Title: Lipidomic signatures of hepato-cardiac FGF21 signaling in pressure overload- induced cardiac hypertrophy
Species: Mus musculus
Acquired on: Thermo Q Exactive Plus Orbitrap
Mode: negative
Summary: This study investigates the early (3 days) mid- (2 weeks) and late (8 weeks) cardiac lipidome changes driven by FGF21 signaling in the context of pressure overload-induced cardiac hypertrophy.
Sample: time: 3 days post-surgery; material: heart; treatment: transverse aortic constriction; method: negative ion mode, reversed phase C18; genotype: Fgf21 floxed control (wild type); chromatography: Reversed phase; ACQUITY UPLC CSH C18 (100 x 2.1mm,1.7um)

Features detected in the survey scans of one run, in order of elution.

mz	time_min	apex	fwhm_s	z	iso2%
180.9721	16.92	9.7e4	6	-	-
164.8879	16.92	9.4e4	7	-	-
245.1028	16.92	9.2e4	7	-	-
173.0444	16.92	8.8e4	7	-	-
227.9065	16.92	8.3e4	12	-	-
324.7952	16.92	8.2e4	7	-	-
169.8325	16.92	7.7e4	4	-	-
338.7904	16.92	7.7e4	10	-	-
199.8637	16.92	7.7e4	9	-	-
326.8888	16.92	7.3e4	12	-	-
209.9183	16.92	6.9e4	7	-	-
215.1283	16.92	6.6e4	11	-	-
199.0968	16.92	6.6e4	26	-	-
319.8731	16.92	6.5e4	5	-	-
262.9951	16.92	6.4e4	48	-	-
240.8706	16.92	6.4e4	5	-	-
166.8354	16.92	6.4e4	8	-	-
543.0468	16.92	6.2e4	81	-	-
228.9042	16.92	6.1e4	8	-	-
340.7869	16.92	6.0e4	29	-	-
349.8173	16.92	5.9e4	33	-	-
198.9409	16.94	2.5e5	11	-	-
191.8558	16.94	2.1e5	8	-	-
193.8528	16.94	1.8e5	7	-	-
341.8848	16.94	1.7e5	34	-	-
294.9505	16.94	1.2e5	8	-	-
343.8532	16.94	9.8e4	6	-	-
169.8303	16.94	9.0e4	7	-	-
226.8251	16.94	8.9e4	12	-	-
183.9256	16.94	8.3e4	7	-	-
211.8191	16.94	8.3e4	8	-	-
341.7854	16.94	7.2e4	41	-	-
397.8894	16.94	7.0e4	4	-	-
162.8872	16.94	6.8e4	10	-	-
248.9603	16.94	6.4e4	4	-	-
158.8895	16.94	5.9e4	7	-	-
213.9103	16.95	1.5e5	12	-	-
332.8272	16.95	1.2e5	6	-	-
289.8439	16.95	1.1e5	10	-	-
316.7632	16.95	6.6e4	8	-	-
